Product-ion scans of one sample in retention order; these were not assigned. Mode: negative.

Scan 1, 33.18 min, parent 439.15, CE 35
339.13 [100]
247.14 [57]
164.99 [38]
239.17 [18]
265.06 [11]
295.31 [3]
395.20 [3]
191.10 [2]

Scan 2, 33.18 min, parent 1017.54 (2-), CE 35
987.29 [100]
996.15 [31]
1000.21 [26]
978.18 [21]
994.51 [19]
993.45 [16]
782.48 [9]
965.16 [9]
1009.10 [8]
781.57 [7]
1023.66 [6]
1024.52 [5]
956.25 [5]
938.70 [4]
907.62 [4]
1001.10 [4]
949.37 [3]
932.43 [3]
950.36 [3]
851.92 [2]
929.45 [2]
879.37 [2]
1025.61 [2]
878.43 [2]
961.32 [2]
937.53 [2]
952.19 [2]

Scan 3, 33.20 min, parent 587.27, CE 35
569.37 [100]
472.37 [35]
552.33 [33]
471.34 [18]
453.38 [17]
454.41 [11]
570.42 [10]
437.33 [10]
470.47 [4]
542.70 [3]
550.37 [2]
508.23 [2]
543.41 [2]

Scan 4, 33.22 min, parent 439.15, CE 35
339.16 [100]
247.10 [53]
164.98 [27]
239.20 [25]
265.14 [14]
190.96 [5]
421.36 [5]
392.43 [5]
336.83 [4]
295.37 [3]
393.36 [3]
419.97 [2]
341.29 [2]
395.22 [2]

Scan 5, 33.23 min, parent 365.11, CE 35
265.06 [100]
165.03 [10]
346.98 [3]

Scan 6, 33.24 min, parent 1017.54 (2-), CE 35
987.00 [100]
987.66 [60]
1000.24 [57]
995.95 [39]
978.04 [32]
996.60 [19]
994.63 [18]
993.53 [16]
978.83 [15]
1001.11 [10]
781.63 [10]
782.56 [9]
1024.56 [9]
965.52 [9]
1995.70 [8]
964.86 [7]
950.44 [7]
932.26 [6]
914.51 [5]
938.47 [5]
974.64 [5]
929.41 [4]
1008.93 [4]
951.82 [4]
961.23 [4]
851.96 [3]
956.24 [3]
960.57 [3]

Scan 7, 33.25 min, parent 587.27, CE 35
569.29 [100]
552.34 [46]
472.41 [33]
471.42 [15]
550.97 [8]
570.42 [8]
453.38 [7]
437.28 [6]
470.43 [6]
454.28 [6]
436.40 [5]
542.38 [3]
321.06 [3]
515.60 [2]
556.19 [2]

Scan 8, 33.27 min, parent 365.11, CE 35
265.13 [100]
165.05 [16]

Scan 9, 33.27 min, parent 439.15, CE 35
339.16 [100]
247.10 [50]
165.09 [23]
239.11 [15]
265.15 [13]
190.90 [3]
408.56 [3]
395.14 [3]

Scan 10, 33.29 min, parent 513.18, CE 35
165.05 [100]
321.21 [38]
265.07 [25]
413.10 [21]
477.14 [10]
439.03 [10]
467.27 [9]
423.34 [9]
483.22 [9]
339.34 [9]
320.58 [9]
495.42 [8]
469.24 [8]
466.56 [6]
418.52 [4]
289.34 [4]
494.30 [3]
438.41 [3]
465.26 [3]
447.05 [3]
452.89 [2]
256.45 [2]
425.47 [2]

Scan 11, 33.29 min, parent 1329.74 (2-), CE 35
1298.39 [100]
1995.44 [93]
1179.84 [71]
1091.22 [59]
1311.95 [37]
1285.33 [33]
1140.59 [25]
1193.83 [24]
1239.56 [22]
1307.75 [22]
1992.40 [22]
1959.29 [19]
1153.59 [18]
1754.86 [17]
1978.29 [17]
1312.72 [17]
1290.18 [16]
1920.32 [15]
1167.93 [15]
1240.81 [12]
1861.69 [12]
1957.97 [10]

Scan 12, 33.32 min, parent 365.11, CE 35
265.14 [100]
165.07 [17]

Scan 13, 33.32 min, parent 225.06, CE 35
179.00 [100]
207.05 [17]
181.13 [5]
162.98 [3]
160.89 [2]
183.11 [2]
209.14 [2]

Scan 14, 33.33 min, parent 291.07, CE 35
191.06 [100]
118.91 [12]
247.17 [7]
273.24 [5]
98.99 [4]
126.99 [3]

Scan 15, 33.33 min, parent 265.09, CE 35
165.08 [100]

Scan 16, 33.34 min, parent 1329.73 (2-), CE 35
1177.48 [100]
1998.15 [81]
1946.74 [77]
1929.73 [55]
1267.61 [55]
1281.72 [49]
1265.49 [48]
1411.72 [44]
1930.91 [42]
1847.23 [34]
1999.07 [34]
1993.65 [32]
1238.65 [28]
1900.30 [27]
1295.93 [21]
1303.27 [20]
1060.70 [20]
1197.61 [20]
1188.65 [19]
865.42 [18]
1994.36 [15]
964.47 [15]
542.49 [12]
1922.12 [12]
1275.22 [10]
577.56 [8]
1917.36 [8]
1166.90 [7]

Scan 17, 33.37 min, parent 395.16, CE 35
293.02 [100]
251.16 [43]
124.90 [23]
333.07 [22]
351.14 [18]
377.07 [16]
233.17 [15]
142.88 [10]
211.30 [10]
295.21 [8]
304.47 [5]
314.97 [5]
339.76 [4]
359.22 [4]
305.13 [3]
181.29 [3]
237.17 [2]
360.02 [2]
269.09 [2]
302.91 [2]

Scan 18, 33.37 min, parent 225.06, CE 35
179.07 [100]
206.98 [13]
181.01 [4]
208.92 [2]

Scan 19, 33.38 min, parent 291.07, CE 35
191.05 [100]
118.97 [13]
247.11 [9]
98.87 [3]
219.07 [2]
273.10 [2]
245.19 [2]

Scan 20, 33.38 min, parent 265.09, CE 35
164.99 [100]

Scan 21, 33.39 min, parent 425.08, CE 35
241.00 [100]
335.24 [25]
410.05 [12]
389.08 [11]
407.24 [10]
365.11 [9]
381.85 [4]
242.06 [3]
240.15 [3]
265.11 [3]
411.22 [3]
138.97 [3]
225.16 [3]
337.23 [3]
345.50 [3]
381.13 [3]
253.03 [2]
358.84 [2]
227.00 [2]

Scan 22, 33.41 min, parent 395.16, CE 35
293.07 [100]
251.05 [35]
124.91 [25]
333.18 [23]
233.13 [17]
351.10 [17]
359.25 [5]
332.56 [5]
377.10 [4]
376.18 [4]
295.20 [3]
334.78 [3]
367.08 [2]
142.87 [2]
275.30 [2]
349.18 [2]
305.08 [2]

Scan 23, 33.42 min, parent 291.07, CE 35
191.04 [100]
119.03 [11]
247.14 [7]
98.85 [6]
127.05 [3]
273.23 [2]

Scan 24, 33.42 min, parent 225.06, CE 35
179.00 [100]
207.03 [17]
181.07 [3]
209.16 [2]
196.90 [2]

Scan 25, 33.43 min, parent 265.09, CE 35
165.03 [100]
98.91 [2]

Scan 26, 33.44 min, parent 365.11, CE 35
266.15 [100]
265.05 [54]
165.01 [15]
330.09 [10]
166.11 [6]
348.20 [4]
237.96 [3]
237.32 [2]

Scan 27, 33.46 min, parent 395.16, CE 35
293.09 [100]
251.07 [32]
232.98 [29]
351.13 [23]
125.01 [20]
333.00 [15]
142.96 [8]
377.19 [6]
359.26 [5]
160.84 [3]
322.75 [2]

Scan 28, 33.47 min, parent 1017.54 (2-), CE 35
986.81 [100]
1000.23 [24]
993.50 [23]
977.85 [20]
995.75 [17]
964.90 [14]
781.47 [13]
999.45 [9]
1023.52 [7]
994.58 [6]
949.40 [6]
1008.67 [5]
1916.71 [4]
956.11 [4]
935.96 [3]
878.29 [3]
1024.39 [3]
987.74 [3]
782.52 [3]
938.24 [3]
950.46 [3]
1985.79 [3]
913.39 [2]
960.31 [2]
975.58 [2]
931.12 [2]
889.48 [2]

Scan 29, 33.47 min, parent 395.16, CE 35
293.96 [100]
333.97 [49]
252.16 [39]
251.24 [30]
357.92 [21]
292.37 [19]
378.05 [18]
126.06 [17]
360.19 [16]
293.10 [16]
306.40 [16]
124.99 [16]
352.29 [15]
233.96 [14]
366.41 [14]
305.35 [10]
358.86 [9]
143.93 [9]
288.99 [8]
339.25 [6]
215.92 [5]
308.52 [5]
310.07 [5]
282.11 [5]
295.96 [4]
302.12 [4]
338.41 [3]
232.86 [2]

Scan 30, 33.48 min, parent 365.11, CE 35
266.07 [100]
265.00 [36]
164.99 [21]
330.15 [9]
166.14 [6]
270.02 [3]
322.01 [2]

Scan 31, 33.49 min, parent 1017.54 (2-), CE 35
987.42 [100]
988.07 [57]
1000.80 [54]
993.45 [25]
997.03 [24]
978.60 [12]
995.53 [12]
928.67 [11]
994.47 [10]
1009.64 [9]
782.58 [9]
781.56 [8]
965.59 [8]
996.41 [7]
956.38 [6]
949.75 [4]
961.13 [4]
799.43 [4]
951.50 [4]
684.06 [4]
974.48 [4]
952.16 [4]
1104.53 [4]
1096.29 [3]
1935.37 [3]
906.33 [3]
1001.66 [3]
1122.68 [3]

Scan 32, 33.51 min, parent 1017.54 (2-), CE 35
986.58 [100]
987.24 [93]
999.75 [67]
977.73 [63]
993.38 [54]
1000.50 [32]
781.42 [26]
995.96 [24]
938.52 [13]
995.34 [13]
1970.34 [12]
878.48 [12]
1008.65 [12]
1023.48 [12]
955.84 [11]
994.42 [10]
931.41 [10]
782.57 [9]
790.49 [8]
964.60 [7]
949.33 [6]
791.65 [5]
905.50 [5]
969.27 [5]
1903.97 [5]
1885.98 [4]
1024.46 [4]
1001.33 [4]

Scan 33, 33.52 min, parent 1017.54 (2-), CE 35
986.54 [100]
999.71 [46]
993.51 [35]
987.16 [32]
781.53 [21]
995.49 [21]
1023.42 [17]
977.76 [14]
938.16 [13]
949.45 [8]
1008.65 [8]
790.53 [8]
1120.72 [8]
964.58 [7]
887.63 [7]
834.47 [6]
935.96 [6]
782.63 [6]
994.67 [5]
955.54 [5]
1306.45 [4]
1000.50 [4]
907.29 [4]
931.90 [4]
954.57 [4]
1004.28 [4]
956.84 [4]
835.44 [3]

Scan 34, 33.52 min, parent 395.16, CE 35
294.12 [100]
352.08 [23]
252.12 [20]
293.07 [17]
251.27 [17]
334.15 [17]
378.15 [17]
350.17 [12]
125.02 [10]
126.08 [9]
351.11 [9]
208.88 [8]
281.19 [8]
299.24 [8]
233.27 [7]
366.11 [7]
328.47 [6]
360.20 [6]
290.24 [5]
222.14 [5]
379.18 [4]
258.15 [4]
231.07 [4]
219.16 [3]
234.13 [3]
256.29 [3]
358.22 [2]

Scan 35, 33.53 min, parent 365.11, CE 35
266.12 [100]
265.09 [47]
164.96 [14]
165.93 [4]
348.34 [3]
320.21 [3]
345.95 [2]

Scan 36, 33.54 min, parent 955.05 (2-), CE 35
936.59 [100]
873.59 [19]
932.71 [18]
924.16 [17]
912.16 [16]
937.41 [14]
792.00 [10]
810.38 [9]
840.36 [9]
839.32 [8]
834.78 [8]
894.41 [8]
921.48 [7]
910.95 [7]
925.53 [7]
838.50 [7]
867.60 [6]
832.18 [5]
703.05 [5]
859.55 [5]
811.10 [5]
1832.24 [5]
914.35 [5]
916.62 [4]
922.59 [4]
765.57 [4]
869.41 [4]
1320.83 [4]

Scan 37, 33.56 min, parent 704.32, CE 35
686.31 [100]
517.30 [36]
615.21 [4]

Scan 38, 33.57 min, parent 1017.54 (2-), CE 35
986.80 [100]
995.86 [29]
993.48 [27]
977.83 [26]
999.71 [25]
781.60 [15]
987.68 [12]
1000.52 [11]
955.52 [10]
994.64 [9]
1023.72 [8]
965.09 [6]
949.54 [6]
1927.62 [6]
975.33 [6]
1008.54 [4]
951.69 [4]
969.44 [4]
973.49 [4]
1024.70 [4]
964.49 [4]
978.66 [3]
684.38 [3]
790.52 [3]
834.57 [3]
1120.07 [3]
931.52 [3]
829.26 [3]

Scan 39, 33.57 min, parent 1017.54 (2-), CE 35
986.66 [100]
999.43 [28]
995.71 [28]
993.46 [24]
977.69 [21]
781.40 [15]
955.52 [10]
1000.06 [9]
964.74 [8]
878.37 [7]
949.40 [6]
994.45 [4]
1000.68 [4]
973.52 [4]
931.42 [4]
790.54 [3]
547.10 [3]
820.28 [3]
793.45 [3]
932.65 [3]
975.42 [3]
1979.82 [2]
1120.46 [2]
851.58 [2]
959.80 [2]
1975.05 [2]

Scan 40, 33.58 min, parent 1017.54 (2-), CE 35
987.17 [100]
1000.11 [47]
978.19 [23]
781.52 [13]
993.53 [13]
996.39 [11]
994.55 [10]
1009.19 [8]
1001.08 [7]
782.54 [7]
956.52 [6]
791.61 [5]
949.52 [5]
988.07 [4]
878.88 [4]
951.88 [4]
965.31 [4]
995.46 [3]
986.52 [3]
955.78 [3]
1001.71 [3]
928.53 [2]
896.56 [2]
938.51 [2]
976.20 [2]
879.61 [2]
1023.42 [2]
847.95 [2]

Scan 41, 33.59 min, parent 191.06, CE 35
98.93 [100]
173.04 [4]
146.90 [3]

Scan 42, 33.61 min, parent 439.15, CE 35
339.14 [100]
247.04 [68]
165.10 [46]
265.15 [25]
239.00 [12]
191.03 [8]
421.14 [4]

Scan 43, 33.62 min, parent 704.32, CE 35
686.31 [100]
517.25 [34]
615.15 [5]

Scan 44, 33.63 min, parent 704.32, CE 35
686.33 [100]
687.37 [54]
517.31 [31]
518.33 [12]
615.21 [5]
616.24 [2]

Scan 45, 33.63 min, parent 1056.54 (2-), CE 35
1038.78 [100]
1025.81 [65]
1034.91 [26]
1016.81 [23]
1983.04 [10]
994.89 [6]
1004.22 [5]
1017.73 [3]
996.65 [2]
877.47 [2]
1976.91 [2]

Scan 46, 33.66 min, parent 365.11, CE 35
265.07 [100]
165.11 [17]

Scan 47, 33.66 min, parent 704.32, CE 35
686.30 [100]
517.30 [33]
615.25 [3]

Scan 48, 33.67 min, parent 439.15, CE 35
339.06 [100]
247.04 [66]
165.05 [53]
265.15 [21]
239.17 [16]
191.02 [9]
421.20 [3]
403.15 [3]
395.12 [3]

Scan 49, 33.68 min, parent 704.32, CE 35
686.31 [100]
687.41 [90]
517.28 [46]
518.39 [21]
616.21 [7]
615.19 [5]

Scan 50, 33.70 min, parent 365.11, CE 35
265.16 [100]
165.07 [15]

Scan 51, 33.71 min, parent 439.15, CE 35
339.16 [100]
246.99 [33]
165.07 [27]
239.23 [18]
265.11 [12]
191.04 [4]
393.26 [2]

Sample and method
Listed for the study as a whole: food metagenome, blank sample
Mass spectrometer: LTQ-FT (Thermo Fisher Scientific)
Run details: organism: food metagenome; food: Bread
Dataset: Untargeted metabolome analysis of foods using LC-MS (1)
